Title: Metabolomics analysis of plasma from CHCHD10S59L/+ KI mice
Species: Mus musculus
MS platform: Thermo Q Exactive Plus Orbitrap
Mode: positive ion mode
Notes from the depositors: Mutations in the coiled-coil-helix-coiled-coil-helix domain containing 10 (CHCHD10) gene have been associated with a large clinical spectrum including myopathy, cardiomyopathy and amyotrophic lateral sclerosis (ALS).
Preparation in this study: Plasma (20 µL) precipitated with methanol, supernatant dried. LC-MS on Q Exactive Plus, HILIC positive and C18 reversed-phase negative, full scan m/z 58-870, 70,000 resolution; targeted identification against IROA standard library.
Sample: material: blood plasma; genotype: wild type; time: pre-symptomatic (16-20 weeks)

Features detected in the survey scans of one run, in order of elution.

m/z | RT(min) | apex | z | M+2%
116.035 | 9.52 | 9.7e5 | - | -
61.041 | 9.52 | 8.0e5 | - | -
155.043 | 9.52 | 5.1e5 | - | -
106.087 | 9.52 | 1.4e6 | - | -
100.112 | 9.52 | 5.8e5 | - | -
308.092 | 9.53 | 2.4e6 | 1 | -
87.056 | 9.53 | 2.3e6 | - | -
114.092 | 9.53 | 6.6e5 | - | -
204.044 | 9.54 | 8.3e5 | - | -
88.040 | 9.54 | 5.8e5 | - | -
330.074 | 9.54 | 4.8e5 | - | -
223.053 | 9.54 | 5.2e5 | - | -
88.076 | 9.55 | 1.5e6 | - | -
174.076 | 9.55 | 9.5e5 | - | -
87.056 | 9.55 | 1.7e6 | - | -
176.129 | 9.55 | 1.3e6 | 1 | -
194.118 | 9.55 | 9.1e5 | - | -
278.124 | 9.56 | 1.3e6 | 1 | -
478.329 | 9.56 | 1.0e6 | 1 | -
260.114 | 9.56 | 7.3e5 | - | -
252.108 | 9.56 | 4.7e5 | - | -
147.085 | 9.56 | 4.6e5 | - | -
606.298 | 9.56 | 8.6e5 | 1 | -
125.000 | 9.57 | 9.6e5 | - | -
161.092 | 9.57 | 7.1e5 | - | -
100.076 | 9.57 | 5.2e5 | - | -
110.028 | 9.58 | 8.0e5 | - | -
561.403 | 9.58 | 5.2e5 | - | -
160.134 | 9.59 | 2.8e6 | - | -
590.323 | 9.59 | 1.0e6 | 1 | -
217.130 | 9.60 | 1.1e6 | 1 | -
699.412 | 9.60 | 6.9e5 | - | -
132.037 | 9.60 | 5.7e5 | - | -
106.087 | 9.60 | 1.2e6 | - | -
627.411 | 9.61 | 3.0e6 | 1 | 8
110.028 | 9.61 | 1.2e6 | - | -
548.374 | 9.61 | 1.2e6 | - | -
362.132 | 9.61 | 6.6e5 | - | -
132.037 | 9.61 | 8.3e5 | - | -
276.145 | 9.63 | 1.3e6 | 1 | -
536.373 | 9.63 | 5.8e5 | - | -
582.298 | 9.64 | 1.2e6 | - | -
91.059 | 9.64 | 4.9e5 | - | -
657.448 | 9.65 | 2.9e6 | - | -
527.381 | 9.65 | 2.3e6 | 1 | -
524.691 | 9.65 | 4.8e5 | - | -
566.323 | 9.65 | 1.1e6 | - | -
506.362 | 9.65 | 8.1e5 | - | -
583.301 | 9.65 | 4.7e5 | - | -
104.071 | 9.66 | 3.0e6 | - | -
658.452 | 9.66 | 5.9e5 | - | -
136.048 | 9.67 | 1.7e6 | - | -
170.033 | 9.67 | 2.4e6 | - | -
154.059 | 9.67 | 2.1e6 | 1 | -
677.426 | 9.67 | 1.2e6 | 1 | -
494.326 | 9.68 | 2.0e6 | 1 | -
568.362 | 9.68 | 8.2e5 | 1 | -
535.357 | 9.68 | 7.9e5 | 2 | -
61.041 | 9.68 | 6.5e5 | - | -
507.366 | 9.68 | 4.7e5 | - | -
264.150 | 9.68 | 1.2e6 | - | -
83.061 | 9.69 | 1.1e6 | - | -
200.052 | 9.69 | 1.0e6 | - | -
592.348 | 9.69 | 6.8e5 | 1 | -
218.063 | 9.69 | 5.4e5 | - | -
141.066 | 9.69 | 3.5e6 | 1 | -
95.061 | 9.70 | 6.2e5 | - | -
86.061 | 9.70 | 5.5e5 | - | -
560.313 | 9.70 | 2.4e6 | 1 | -
160.134 | 9.70 | 2.1e6 | - | -
153.033 | 9.70 | 1.7e6 | - | -
279.102 | 9.70 | 9.2e5 | - | -
482.326 | 9.70 | 8.5e5 | - | -
497.161 | 9.71 | 6.1e5 | - | -
61.041 | 9.71 | 5.7e5 | - | -
110.009 | 9.72 | 3.1e6 | 1 | 13
169.046 | 9.72 | 1.2e6 | 1 | -
203.007 | 9.72 | 8.9e5 | 1 | 17
58.066 | 9.72 | 6.3e5 | - | -
128.020 | 9.73 | 2.9e6 | 1 | 18
152.036 | 9.73 | 1.2e6 | - | -
590.332 | 9.73 | 7.2e5 | 1 | 19
123.041 | 9.73 | 5.2e5 | - | -
533.342 | 9.73 | 5.0e5 | 2 | -
192.062 | 9.73 | 1.0e6 | 1 | -
287.111 | 9.73 | 9.5e5 | - | -
72.082 | 9.74 | 5.6e5 | - | -
641.427 | 9.76 | 6.3e5 | 1 | -
156.102 | 9.76 | 5.4e5 | - | -
538.425 | 9.76 | 1.1e6 | 1 | 8
267.023 | 9.76 | 7.8e5 | - | -
365.001 | 9.76 | 5.4e5 | - | -
413.093 | 9.77 | 9.8e5 | - | -
317.113 | 9.79 | 5.8e5 | - | -
651.411 | 9.80 | 2.9e6 | 1 | -
151.048 | 9.80 | 1.2e6 | - | -
531.326 | 9.80 | 1.1e6 | - | -
191.041 | 9.80 | 1.1e6 | - | -
152.032 | 9.80 | 9.2e5 | - | -
131.047 | 9.80 | 5.9e5 | - | -
337.098 | 9.80 | 5.3e5 | - | -
185.033 | 9.80 | 3.4e6 | - | -
215.052 | 9.80 | 2.8e6 | 1 | -
688.381 | 9.80 | 7.1e5 | 1 | -
86.061 | 9.80 | 6.0e5 | - | -
315.116 | 9.81 | 3.3e6 | 1 | -
148.074 | 9.81 | 1.6e6 | - | -
570.342 | 9.81 | 4.6e5 | - | -
588.317 | 9.81 | 4.9e5 | - | -
171.077 | 9.82 | 3.2e6 | - | -
102.056 | 9.82 | 1.1e6 | - | -
531.828 | 9.82 | 7.8e5 | 2 | -
344.694 | 9.82 | 5.6e5 | - | -
508.342 | 9.82 | 1.6e6 | 1 | -
502.329 | 9.82 | 7.7e5 | 1 | -
582.378 | 9.82 | 6.8e5 | - | -
778.993 | 9.82 | 5.4e5 | 2 | -
520.656 | 9.82 | 5.0e5 | 1 | -
230.096 | 9.83 | 1.1e6 | - | -
468.310 | 9.83 | 7.6e5 | 1 | -
207.015 | 9.83 | 5.8e5 | - | -
210.073 | 9.83 | 5.7e5 | - | -
187.145 | 9.83 | 5.0e5 | - | -
627.411 | 9.84 | 2.6e6 | 1 | -
519.827 | 9.84 | 1.8e6 | - | -
316.224 | 9.84 | 1.4e6 | - | -
524.372 | 9.84 | 3.1e6 | - | -
755.496 | 9.85 | 2.1e6 | 1 | -
766.994 | 9.85 | 1.0e6 | 2 | -
420.287 | 9.85 | 6.3e5 | - | -
478.330 | 9.85 | 2.3e6 | - | -
564.317 | 9.85 | 1.7e6 | - | -
665.382 | 9.86 | 5.8e5 | - | -
804.483 | 9.86 | 5.6e5 | 2 | -
754.993 | 9.86 | 2.3e6 | 1 | -
496.632 | 9.86 | 1.6e6 | - | -
332.694 | 9.86 | 1.5e6 | 2 | -
125.000 | 9.86 | 1.3e6 | - | -
496.040 | 9.86 | 8.0e5 | 1 | -
496.060 | 9.86 | 6.7e5 | - | -
217.049 | 9.86 | 4.8e5 | - | -
98.985 | 9.87 | 1.2e6 | - | -
664.380 | 9.87 | 9.6e5 | - | -
192.062 | 9.87 | 8.6e5 | - | -
289.178 | 9.87 | 6.0e5 | - | -
479.334 | 9.87 | 9.5e5 | - | -
508.828 | 9.87 | 9.0e5 | - | -
565.319 | 9.88 | 6.3e5 | 1 | -
83.061 | 9.89 | 1.5e6 | - | -
147.058 | 9.89 | 6.0e5 | - | -
406.272 | 9.89 | 5.0e5 | - | -
143.082 | 9.90 | 1.2e6 | - | -
568.326 | 9.91 | 8.0e5 | 1 | -
312.193 | 9.91 | 5.0e5 | - | -
160.097 | 9.92 | 3.0e6 | 1 | -
200.092 | 9.92 | 2.9e6 | - | -
497.160 | 9.92 | 2.3e6 | 1 | -
413.093 | 9.92 | 8.3e5 | - | -
279.171 | 9.92 | 2.2e6 | 1 | -
102.092 | 9.92 | 1.6e6 | 1 | -
234.098 | 9.92 | 1.3e6 | - | -
510.393 | 9.93 | 2.8e6 | 1 | 6
287.111 | 9.93 | 1.8e6 | - | -
74.097 | 9.93 | 8.0e5 | - | -
72.082 | 9.93 | 6.8e5 | - | -
237.124 | 9.93 | 6.4e5 | - | -
106.087 | 9.94 | 1.6e6 | 1 | 8
516.308 | 9.94 | 1.4e6 | 1 | -
191.041 | 9.94 | 5.5e5 | - | -
230.151 | 9.95 | 5.1e5 | 1 | -
116.071 | 9.96 | 3.3e6 | - | -
204.124 | 9.96 | 2.5e6 | 1 | -
185.033 | 9.96 | 2.0e6 | - | -
532.282 | 9.96 | 1.5e6 | 1 | -
160.134 | 9.96 | 9.4e5 | - | -
70.066 | 9.96 | 5.4e5 | - | -
159.113 | 9.96 | 9.4e5 | - | -
90.056 | 9.96 | 6.0e5 | - | -
584.337 | 9.97 | 1.2e6 | 1 | 7
161.092 | 9.97 | 9.9e5 | - | -
205.119 | 9.97 | 7.3e5 | - | -
248.150 | 9.99 | 1.5e6 | 1 | -
74.097 | 9.99 | 1.1e6 | - | -
152.071 | 9.99 | 7.6e5 | - | -
72.082 | 9.99 | 7.6e5 | - | -
504.307 | 9.99 | 6.3e5 | - | -
354.180 | 9.99 | 6.0e5 | - | -
338.206 | 9.99 | 5.8e5 | - | -
520.282 | 9.99 | 5.2e5 | - | -
516.308 | 9.99 | 4.7e5 | - | -
334.187 | 10.00 | 7.1e5 | 1 | -
175.108 | 10.00 | 1.5e6 | 1 | -
141.066 | 10.00 | 1.0e6 | - | -
86.061 | 10.00 | 6.7e5 | - | -
189.124 | 10.01 | 1.5e6 | 1 | -
317.183 | 10.01 | 6.7e5 | 1 | -
58.066 | 10.03 | 5.3e5 | - | -
88.076 | 10.03 | 1.5e6 | - | -
122.097 | 10.03 | 2.0e6 | 1 | -
103.040 | 10.03 | 8.7e5 | - | -
131.090 | 10.03 | 5.7e5 | - | -
540.368 | 10.04 | 1.5e6 | 1 | 7
106.087 | 10.04 | 1.5e6 | - | -
162.056 | 10.04 | 8.9e5 | - | -
88.076 | 10.05 | 1.4e6 | - | -
162.061 | 10.06 | 1.1e6 | - | -
59.073 | 10.06 | 1.6e6 | - | -
176.165 | 10.06 | 1.1e6 | - | -
325.188 | 10.06 | 8.0e5 | - | -
162.275 | 10.07 | 6.6e5 | - | -
116.071 | 10.07 | 3.2e6 | - | -
158.082 | 10.07 | 1.4e6 | - | -
534.322 | 10.07 | 1.2e6 | - | -
184.095 | 10.07 | 8.9e5 | - | -
85.029 | 10.07 | 8.2e5 | - | -
114.092 | 10.08 | 7.4e5 | - | -
166.086 | 10.08 | 5.6e5 | - | -
60.082 | 10.08 | 1.1e6 | - | -
560.337 | 10.08 | 1.1e6 | 1 | -
558.323 | 10.08 | 9.9e5 | - | -
200.069 | 10.08 | 6.4e5 | - | -
203.007 | 10.08 | 5.1e5 | - | -
171.149 | 10.09 | 6.2e5 | - | -
302.209 | 10.09 | 4.9e5 | - | -
116.071 | 10.09 | 2.8e6 | - | -
138.055 | 10.09 | 2.5e6 | - | -
127.051 | 10.09 | 8.2e5 | - | -
59.073 | 10.10 | 2.2e6 | - | -
60.081 | 10.10 | 1.2e6 | - | -
740.598 | 10.10 | 5.5e5 | - | -
61.041 | 10.10 | 7.7e5 | - | -
162.382 | 10.10 | 6.8e5 | - | -
359.144 | 10.10 | 6.3e5 | - | -
85.029 | 10.11 | 7.2e5 | - | -
116.107 | 10.11 | 5.4e5 | - | -
118.052 | 10.11 | 1.3e6 | - | -
319.224 | 10.12 | 2.2e6 | 1 | -
100.076 | 10.12 | 5.5e5 | - | -
122.097 | 10.12 | 2.3e6 | - | -
112.076 | 10.12 | 9.6e5 | - | -
162.076 | 10.12 | 8.3e5 | - | -
166.087 | 10.13 | 5.2e5 | - | -
118.119 | 10.14 | 1.5e6 | - | -
175.108 | 10.14 | 1.6e6 | - | -
132.066 | 10.14 | 5.1e5 | - | -
538.353 | 10.15 | 1.1e6 | - | -
299.162 | 10.15 | 4.7e5 | - | -
276.201 | 10.16 | 1.1e6 | - | -
59.074 | 10.16 | 2.1e6 | - | -
104.108 | 10.17 | 3.0e6 | - | -
273.122 | 10.17 | 3.2e6 | - | -
255.135 | 10.17 | 2.4e6 | - | -
121.094 | 10.17 | 4.7e5 | - | -
132.102 | 10.18 | 3.3e6 | - | -
352.246 | 10.18 | 6.7e5 | - | -
136.112 | 10.18 | 4.6e5 | - | -
348.071 | 10.19 | 3.0e6 | - | -
59.074 | 10.19 | 2.1e6 | - | -
236.163 | 10.19 | 7.9e5 | - | -
196.097 | 10.19 | 5.7e5 | - | -
550.315 | 10.20 | 2.0e6 | 1 | -
120.094 | 10.20 | 1.7e6 | - | -
118.054 | 10.22 | 1.1e6 | - | -
184.072 | 10.22 | 1.1e6 | - | -
262.129 | 10.22 | 1.3e6 | - | -
229.046 | 10.22 | 6.6e5 | - | -
118.121 | 10.23 | 2.9e6 | - | -
191.103 | 10.23 | 8.2e5 | - | -
204.124 | 10.24 | 1.3e6 | - | -
524.372 | 10.24 | 2.8e6 | - | -
257.148 | 10.24 | 2.6e6 | - | -
160.134 | 10.24 | 6.8e5 | - | -
558.321 | 10.24 | 6.3e5 | - | -
664.384 | 10.24 | 5.0e5 | - | -
279.171 | 10.25 | 5.7e5 | - | -
309.130 | 10.25 | 2.7e6 | - | -
152.071 | 10.26 | 1.3e6 | 1 | -
536.336 | 10.27 | 3.5e6 | 1 | -
512.336 | 10.27 | 2.0e6 | 1 | 5
291.120 | 10.27 | 5.2e5 | - | -
176.129 | 10.29 | 3.4e6 | 1 | -
61.041 | 10.29 | 5.5e5 | - | -
60.045 | 10.30 | 5.0e5 | - | -
173.129 | 10.31 | 9.7e5 | 1 | -
86.061 | 10.31 | 7.0e5 | - | -
187.108 | 10.31 | 1.3e6 | - | -
267.664 | 10.31 | 1.3e6 | 2 | -
231.098 | 10.31 | 5.2e5 | 1 | -
213.124 | 10.32 | 1.1e6 | 1 | -
72.082 | 10.32 | 7.7e5 | - | -
144.056 | 10.32 | 4.6e5 | - | -
88.076 | 10.33 | 1.7e6 | - | -
61.041 | 10.33 | 6.5e5 | - | -
203.140 | 10.33 | 5.8e5 | - | -
156.043 | 10.33 | 2.3e6 | - | -
182.058 | 10.33 | 2.1e6 | - | -
204.124 | 10.33 | 1.5e6 | 1 | 8
130.050 | 10.33 | 1.4e6 | - | -
144.066 | 10.33 | 1.3e6 | - | -
160.134 | 10.33 | 1.1e6 | - | -
58.066 | 10.33 | 9.0e5 | - | -
144.147 | 10.34 | 9.2e5 | - | -
144.056 | 10.34 | 7.0e5 | - | -
141.066 | 10.34 | 2.4e6 | - | -
261.182 | 10.34 | 5.8e5 | - | -
70.066 | 10.34 | 5.6e5 | - | -
145.100 | 10.35 | 1.7e6 | - | -
146.106 | 10.35 | 1.6e6 | - | -
267.135 | 10.35 | 5.6e5 | 1 | -
245.162 | 10.35 | 4.7e5 | - | -
166.084 | 10.36 | 2.2e6 | 1 | -
84.081 | 10.36 | 9.3e5 | - | -
287.197 | 10.37 | 1.8e6 | 1 | -
518.326 | 10.37 | 8.2e5 | 1 | -
259.666 | 10.37 | 7.7e5 | - | -
547.387 | 10.37 | 6.8e5 | 1 | -
129.066 | 10.37 | 3.3e6 | 1 | -
83.061 | 10.37 | 1.4e6 | 1 | -
58.066 | 10.37 | 7.5e5 | - | -
88.076 | 10.38 | 1.4e6 | - | -
511.324 | 10.39 | 5.5e5 | - | -
203.007 | 10.39 | 5.1e5 | - | -
156.043 | 10.40 | 1.1e6 | - | -
140.069 | 10.40 | 9.6e5 | - | -
151.116 | 10.42 | 4.8e5 | - | -
110.072 | 10.42 | 5.4e5 | - | -
538.353 | 10.43 | 6.3e5 | 1 | -
61.041 | 10.43 | 5.8e5 | - | -
496.341 | 10.46 | 1.4e6 | 1 | -
510.320 | 10.47 | 1.9e6 | - | -
496.341 | 10.48 | 1.5e6 | 1 | -
72.082 | 10.49 | 8.2e5 | - | -
152.071 | 10.50 | 6.4e5 | - | -
70.066 | 10.50 | 1.2e6 | 1 | -
102.056 | 10.50 | 7.4e5 | 1 | -
112.076 | 10.51 | 1.6e6 | - | -
86.061 | 10.51 | 6.5e5 | 1 | -
576.332 | 10.51 | 7.6e5 | - | -
650.369 | 10.52 | 7.2e5 | 1 | -
213.064 | 10.52 | 8.3e5 | 1 | -
133.098 | 10.52 | 5.7e5 | - | -
132.077 | 10.53 | 2.9e6 | - | -
114.067 | 10.53 | 1.3e6 | - | -
197.090 | 10.53 | 1.1e6 | 1 | -
72.045 | 10.53 | 1.0e6 | 1 | -
156.043 | 10.53 | 7.8e5 | - | -
183.075 | 10.53 | 6.3e5 | 1 | -
90.056 | 10.53 | 6.0e5 | - | -
219.098 | 10.53 | 1.7e6 | 1 | -
130.050 | 10.54 | 7.1e5 | - | -
84.045 | 10.54 | 5.5e5 | - | -
590.311 | 10.55 | 1.9e6 | 1 | -
61.041 | 10.55 | 6.2e5 | - | -
128.071 | 10.57 | 1.6e6 | - | -
88.076 | 10.58 | 1.8e6 | - | -
261.145 | 10.58 | 6.4e5 | 1 | -
496.341 | 10.59 | 2.1e6 | 1 | -
524.373 | 10.59 | 5.6e5 | - | -
114.067 | 10.62 | 2.0e6 | 1 | -
204.124 | 10.62 | 1.9e6 | 1 | -
160.134 | 10.62 | 1.3e6 | 1 | -
156.042 | 10.62 | 9.8e5 | - | -
140.069 | 10.62 | 7.3e5 | - | -
190.119 | 10.64 | 8.0e5 | - | -
512.336 | 10.64 | 6.3e5 | 1 | -
61.041 | 10.64 | 5.6e5 | - | -
61.041 | 10.66 | 5.6e5 | - | -
74.097 | 10.69 | 8.2e5 | - | -
102.056 | 10.70 | 2.3e6 | - | -
114.067 | 10.70 | 2.6e6 | - | -
130.050 | 10.70 | 2.2e6 | - | -
204.124 | 10.70 | 1.5e6 | - | -
195.074 | 10.70 | 1.4e6 | 1 | -
147.077 | 10.70 | 1.1e6 | - | -
496.341 | 10.70 | 9.7e5 | 1 | -
160.134 | 10.70 | 9.5e5 | - | -
156.043 | 10.70 | 6.8e5 | - | -
211.049 | 10.70 | 6.1e5 | - | -
140.069 | 10.70 | 5.6e5 | - | -
189.124 | 10.70 | 5.2e5 | 1 | -
155.082 | 10.70 | 5.4e5 | - | -
590.311 | 10.71 | 1.9e6 | 1 | -
525.834 | 10.71 | 5.3e5 | 2 | -
174.090 | 10.71 | 5.3e5 | - | -
99.092 | 10.71 | 5.1e5 | 1 | -
201.124 | 10.71 | 1.3e6 | 1 | -
210.088 | 10.71 | 4.8e5 | 1 | -
566.311 | 10.72 | 5.5e5 | 1 | -
147.113 | 10.73 | 6.9e5 | - | -
179.005 | 10.74 | 5.7e5 | - | -
304.125 | 10.74 | 4.7e5 | 2 | -
138.055 | 10.74 | 3.2e6 | 1 | -
290.136 | 10.75 | 5.4e5 | 1 | -
576.332 | 10.76 | 7.3e5 | 1 | -
114.056 | 10.76 | 7.2e5 | 1 | -
590.287 | 10.76 | 1.1e6 | 1 | -
574.314 | 10.76 | 1.0e6 | 1 | -
156.043 | 10.76 | 8.6e5 | - | -
239.099 | 10.76 | 8.1e5 | - | -
197.090 | 10.76 | 7.1e5 | - | -
